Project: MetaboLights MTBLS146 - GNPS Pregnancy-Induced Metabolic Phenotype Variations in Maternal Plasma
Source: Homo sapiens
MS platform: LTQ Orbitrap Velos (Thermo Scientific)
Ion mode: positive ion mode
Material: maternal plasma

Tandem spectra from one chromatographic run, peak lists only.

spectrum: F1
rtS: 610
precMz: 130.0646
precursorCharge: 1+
No.	M/Z	abundance
1	74.0735	612
2	84.0881	1000
3	85.0896	64
4	86.0696	124
5	87.0063	547
6	98.1147	213
7	99.1033	77
8	100.0851	32
9	102.1045	346
10	103.1050	86
11	110.1182	23
12	112.1315	312
13	113.0997	110
//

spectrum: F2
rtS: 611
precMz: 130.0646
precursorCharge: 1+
No.	M/Z	abundance
1	72.0992	35
2	84.0940	1000
3	85.0395	129
4	86.0406	174
5	87.0063	467
6	89.1171	24
7	97.0437	21
8	98.0587	225
9	103.1167	124
10	112.0414	324
//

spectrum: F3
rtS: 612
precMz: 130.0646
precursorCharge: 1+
No.	M/Z	abundance
1	58.0198	35
2	74.0759	387
3	84.1150	1000
4	85.0476	126
5	86.0922	138
6	87.0666	416
7	100.0742	27
8	101.1011	64
9	102.1162	406
10	112.1171	310
//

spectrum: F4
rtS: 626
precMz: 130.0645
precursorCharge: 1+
No.	M/Z	abundance
1	70.1009	28
2	84.0607	1000
3	85.0523	59
4	86.0403	172
5	87.0466	211
6	97.1027	28
7	101.1257	25
8	102.1318	391
9	112.1064	234
10	113.1538	69
//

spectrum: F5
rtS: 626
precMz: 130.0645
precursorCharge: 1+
No.	M/Z	abundance
1	74.0558	630
2	83.1191	24
3	86.1111	676
4	86.9828	1000
5	99.0644	212
6	100.0415	70
7	103.0430	154
8	113.1351	347
//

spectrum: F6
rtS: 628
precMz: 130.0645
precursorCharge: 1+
No.	M/Z	abundance
1	56.0253	20
2	57.0771	32
3	69.1025	24
4	74.0720	505
5	85.0901	344
6	86.0863	419
7	86.9995	499
8	97.1295	46
9	99.0876	91
10	102.1306	1000
11	113.1238	110
12	116.0482	61
13	121.1031	44
//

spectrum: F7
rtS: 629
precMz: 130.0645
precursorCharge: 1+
No.	M/Z	abundance
1	84.0808	1000
2	85.1141	134
3	87.0433	275
4	98.0910	126
5	103.0544	42
6	113.0467	151
//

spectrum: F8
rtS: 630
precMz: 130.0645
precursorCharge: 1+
No.	M/Z	abundance
1	58.0889	40
2	70.1037	42
3	84.0483	1000
4	85.1035	102
5	86.0548	173
6	86.9621	320
7	98.1314	162
8	99.0956	114
9	101.1279	25
10	102.1248	533
11	103.0831	31
12	112.0411	149
13	113.1404	135
14	115.0072	24
//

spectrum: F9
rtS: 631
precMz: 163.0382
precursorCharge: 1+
No.	M/Z	abundance
1	105.1297	20
2	107.1006	140
3	121.1624	72
4	130.9982	170
5	133.0792	1000
6	134.0709	79
7	135.0193	283
8	145.0608	77
9	149.0781	101
//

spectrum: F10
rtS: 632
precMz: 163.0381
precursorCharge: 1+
No.	M/Z	abundance
1	105.0765	22
2	107.0833	161
3	131.0899	153
4	133.0617	1000
5	134.1388	60
6	135.0731	277
7	145.1340	55
8	149.0974	104
//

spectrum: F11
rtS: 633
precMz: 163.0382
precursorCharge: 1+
No.	M/Z	abundance
1	89.1206	33
2	107.1288	113
3	121.1308	66
4	130.9951	185
5	133.0951	1000
6	134.0129	70
7	135.0929	256
8	145.1228	79
9	149.0245	108
//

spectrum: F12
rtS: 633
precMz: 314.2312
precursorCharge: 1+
No.	M/Z	abundance
1	144.1280	26
2	153.1490	199
3	171.1813	24
4	255.2646	1000
//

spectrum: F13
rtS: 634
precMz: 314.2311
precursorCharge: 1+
No.	M/Z	abundance
1	135.1665	124
2	144.1426	23
3	153.1467	208
4	171.1724	27
5	255.2361	1000
//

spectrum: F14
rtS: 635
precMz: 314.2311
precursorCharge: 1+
No.	M/Z	abundance
1	135.1178	114
2	144.1044	26
3	153.1383	192
4	171.1437	22
5	255.1947	1000
//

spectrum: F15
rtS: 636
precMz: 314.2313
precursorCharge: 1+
No.	M/Z	abundance
1	135.1252	104
2	144.1603	23
3	153.1522	180
4	171.1440	27
5	255.2345	1000
//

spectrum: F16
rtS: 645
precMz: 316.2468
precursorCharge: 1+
No.	M/Z	abundance
1	144.1028	29
2	155.1754	199
3	255.1787	37
4	256.2667	102
5	257.2774	1000
6	271.1310	34
7	298.2856	41
8	299.1411	20
//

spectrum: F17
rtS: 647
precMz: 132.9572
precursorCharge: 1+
No.	M/Z	abundance
1	87.0425	67
2	88.9936	880
3	90.0591	32
4	101.0053	723
5	105.1101	1000
6	106.0702	38
//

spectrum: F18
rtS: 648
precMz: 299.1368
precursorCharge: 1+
No.	M/Z	abundance
1	197.0965	23
2	198.1072	80
3	210.1637	20
4	211.0818	56
5	212.1291	77
6	225.1731	63
7	226.1248	116
8	227.1725	53
9	238.1442	79
10	239.1544	205
11	240.1565	240
12	241.1278	30
13	253.1824	51
14	254.1909	160
15	255.1902	187
16	256.1745	70
17	257.1753	166
18	267.1730	24
19	269.1390	51
20	270.1836	22
21	271.1862	1000
22	272.1870	132
23	281.1960	101
24	282.1604	154
25	283.1560	30
26	284.1960	292
27	285.2624	33
//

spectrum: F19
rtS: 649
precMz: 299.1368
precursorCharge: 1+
No.	M/Z	abundance
1	197.0820	29
2	198.0974	67
3	210.1433	24
4	211.1215	54
5	212.1389	65
6	225.1830	62
7	226.1305	125
8	227.1315	52
9	238.1505	75
10	239.1585	209
11	240.1465	225
12	241.2251	28
13	253.1998	55
14	254.1768	166
15	255.1919	172
16	256.1717	84
17	257.1776	191
18	258.1611	40
19	269.1660	37
20	270.2717	20
21	271.1922	1000
22	272.1841	125
23	281.2097	135
24	282.1557	166
25	283.1454	26
26	284.1841	273
27	285.1791	28
//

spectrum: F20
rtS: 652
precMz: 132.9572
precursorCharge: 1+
No.	M/Z	abundance
1	88.9927	809
2	90.0679	29
3	101.0261	610
4	105.1369	1000
5	119.0214	21
//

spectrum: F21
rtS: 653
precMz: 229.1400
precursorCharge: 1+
No.	M/Z	abundance
1	101.1310	31
2	111.0963	78
3	129.0360	366
4	141.0947	50
5	147.0598	486
6	159.1137	25
7	169.2148	49
8	170.0664	29
9	183.1490	24
10	185.0233	51
11	187.1913	65
12	193.1030	122
13	197.0895	107
14	199.0917	31
15	201.0644	91
16	202.2153	33
17	211.1231	1000
18	212.2343	65
19	214.2662	53
//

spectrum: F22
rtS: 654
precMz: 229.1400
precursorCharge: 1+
No.	M/Z	abundance
1	111.0892	41
2	129.0453	335
3	141.1613	32
4	143.1544	20
5	145.1412	32
6	147.0461	377
7	169.1530	21
8	173.1742	37
9	183.1783	23
10	185.1356	23
11	186.0804	28
12	187.1718	79
13	188.1883	25
14	193.0912	113
15	197.1805	86
16	201.0887	112
17	211.1145	1000
18	212.2295	24
19	214.1314	22
//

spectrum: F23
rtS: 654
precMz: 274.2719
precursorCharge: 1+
No.	M/Z	abundance
1	88.1131	739
2	106.1240	985
3	167.1003	20
4	179.2127	37
5	196.1053	42
6	197.1235	36
7	216.0656	23
8	229.2925	48
9	242.2307	71
10	257.2693	1000
//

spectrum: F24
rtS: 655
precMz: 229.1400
No.	M/Z	abundance
1	101.1296	21
2	111.1274	71
3	129.0725	346
4	141.1414	41
5	143.0826	22
6	147.0479	485
7	169.1957	33
8	173.2128	24
9	179.1562	22
10	183.1412	60
11	186.2203	36
12	187.1931	67
13	193.1457	90
14	194.2410	44
15	197.0974	109
16	199.0687	27
17	201.1397	57
18	202.2083	21
19	211.1405	1000
20	212.2305	100
21	214.1636	32
//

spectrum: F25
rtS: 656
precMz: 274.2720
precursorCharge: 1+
No.	M/Z	abundance
1	102.1285	490
2	106.1411	852
3	159.1536	24
4	179.1076	37
5	196.1474	44
6	213.2172	33
7	214.2128	36
8	215.2293	30
9	229.1882	52
10	231.2024	46
11	232.1728	21
12	242.2250	70
13	243.1169	20
14	246.2239	34
15	257.2548	1000
//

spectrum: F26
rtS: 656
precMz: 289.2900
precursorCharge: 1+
No.	M/Z	abundance
1	88.1025	268
2	89.1097	34
3	102.1288	27
4	106.0821	1000
5	107.1212	123
6	270.3276	178
//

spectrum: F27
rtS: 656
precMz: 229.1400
No.	M/Z	abundance
1	111.1491	70
2	129.0531	266
3	147.0603	393
4	173.0650	28
5	183.1504	62
6	187.1647	49
7	193.0934	112
8	197.1397	103
9	199.1265	26
10	201.1385	79
11	211.1515	1000
12	212.2041	94
//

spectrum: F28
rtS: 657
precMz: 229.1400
No.	M/Z	abundance
1	71.0520	20
2	116.9783	31
3	129.0780	421
4	143.1765	22
5	147.0583	458
6	155.1581	24
7	159.0460	31
8	169.1273	25
9	173.0848	50
10	176.1550	29
11	183.1209	63
12	187.1322	115
13	193.1753	127
14	194.1552	71
15	197.1874	69
16	198.1037	22
17	199.1728	49
18	201.1060	72
19	211.1432	1000
20	214.1211	28
21	215.2014	21
//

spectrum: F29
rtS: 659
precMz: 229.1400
No.	M/Z	abundance
1	111.1342	80
2	129.1010	304
3	141.1030	35
4	147.0601	414
5	159.1869	25
6	169.1991	34
7	173.1650	31
8	176.1621	72
9	179.2047	26
10	183.1868	37
11	185.1735	28
12	187.1566	84
13	193.1535	86
14	194.1595	132
15	197.0715	96
16	199.0322	36
17	201.1781	80
18	211.1294	1000
19	212.1926	169
20	214.1933	44
//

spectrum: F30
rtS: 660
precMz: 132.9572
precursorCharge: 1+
No.	M/Z	abundance
1	87.0871	99
2	89.0193	700
3	90.0330	24
4	101.0560	492
5	105.1441	1000
//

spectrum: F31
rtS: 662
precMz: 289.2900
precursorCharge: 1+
No.	M/Z	abundance
1	85.1084	780
2	130.0946	29
3	146.0420	27
4	159.1568	58
5	162.1595	46
6	173.2134	27
7	176.1133	47
8	202.1752	105
9	205.2518	27
10	213.0942	38
11	217.2507	63
12	229.2433	34
13	233.2174	146
14	235.2739	24
15	246.2823	34
16	247.1834	30
17	252.1770	30
18	253.2697	54
19	257.1443	220
20	259.2268	41
21	260.1867	24
22	272.0134	1000
23	274.3126	73
//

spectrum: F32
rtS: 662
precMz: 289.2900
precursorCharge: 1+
No.	M/Z	abundance
1	88.1206	225
2	89.1010	23
3	102.1335	101
4	106.1183	541
5	107.0943	62
6	244.3061	66
7	270.3276	1000
//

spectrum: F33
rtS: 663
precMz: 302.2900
No.	M/Z	abundance
1	99.1278	23
2	103.1309	67
3	104.1111	185
4	115.1368	30
5	131.1331	131
6	132.1229	542
7	141.1483	42
8	155.1505	49
9	158.1904	67
10	159.1750	36
11	165.2013	23
12	173.1521	130
13	176.1679	50
14	183.1673	189
15	184.1882	21
16	201.1597	1000
17	202.1631	391
18	207.1758	47
19	219.2197	35
20	220.2011	39
21	225.2387	29
22	228.2553	87
23	246.3031	170
24	258.2173	25
25	285.2935	963
//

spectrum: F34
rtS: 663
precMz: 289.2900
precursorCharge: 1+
No.	M/Z	abundance
1	88.1173	396
2	106.1261	1000
3	107.1124	86
4	226.2858	28
5	271.3140	405
//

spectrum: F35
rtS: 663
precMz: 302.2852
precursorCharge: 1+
No.	M/Z	abundance
1	90.1051	30
2	103.1169	81
3	104.1135	261
4	115.0669	35
5	129.1079	27
6	131.1555	176
7	132.1349	756
8	141.1755	44
9	150.1066	58
10	155.1709	48
11	158.1730	103
12	159.1716	39
13	173.1568	126
14	176.1481	80
15	183.1851	237
16	201.1769	1000
17	202.1550	452
18	219.2143	40
19	220.1978	51
20	225.2201	30
21	228.2872	95
22	246.2840	161
23	258.1805	27
24	285.2811	816
//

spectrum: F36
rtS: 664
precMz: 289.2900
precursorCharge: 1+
No.	M/Z	abundance
1	118.1267	590
2	142.1107	199
3	149.1863	158
4	171.2211	132
5	179.0133	140
6	189.2150	495
7	191.2339	302
8	196.9466	154
9	199.1169	150
10	201.2313	335
11	204.1858	285
12	205.2062	318
13	210.9552	215
14	214.2700	217
15	215.2585	226
16	224.9205	288
17	230.0047	157
18	243.2964	393
19	246.2390	448
20	253.2688	455
21	257.0795	1000
//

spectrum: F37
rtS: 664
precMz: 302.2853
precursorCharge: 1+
No.	M/Z	abundance
1	90.0683	33
2	103.1389	102
3	104.1366	280
4	131.1225	181
5	132.1110	775
6	141.1298	37
7	150.1327	72
8	155.1534	53
9	158.1765	103
10	159.0766	34
11	173.1724	114
12	176.1520	92
13	183.1710	185
14	201.1792	1000
15	202.1521	459
16	207.1792	30
17	219.2091	32
18	220.2218	41
19	225.2224	23
20	228.2527	74
21	240.2683	23
22	246.2651	176
23	258.2567	27
24	285.2656	629
//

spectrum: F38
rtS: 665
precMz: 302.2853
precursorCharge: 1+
No.	M/Z	abundance
1	90.0748	42
2	103.0977	133
3	104.0824	303
4	115.0879	38
5	116.0520	34
6	127.1426	21
7	129.1069	33
8	131.1157	215
9	132.0906	885
10	150.0842	86
11	155.1014	49
12	157.1214	23
13	158.1430	131
14	170.2117	29
15	173.1476	141
16	176.1159	103
17	183.1460	218
18	201.1662	1000
19	202.1366	463
20	207.2642	32
21	219.1441	32
22	220.1804	63
23	225.2249	25
24	228.2121	88
25	246.2884	180
26	258.2513	47
27	284.3302	157
28	285.2889	737
//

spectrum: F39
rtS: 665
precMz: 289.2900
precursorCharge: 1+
No.	M/Z	abundance
1	88.1088	376
2	89.1115	41
3	106.1394	1000
4	107.1301	97
//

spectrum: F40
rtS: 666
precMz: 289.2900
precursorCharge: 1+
No.	M/Z	abundance
1	89.1140	236
2	102.1388	1000
3	202.1659	28
4	257.1291	30
//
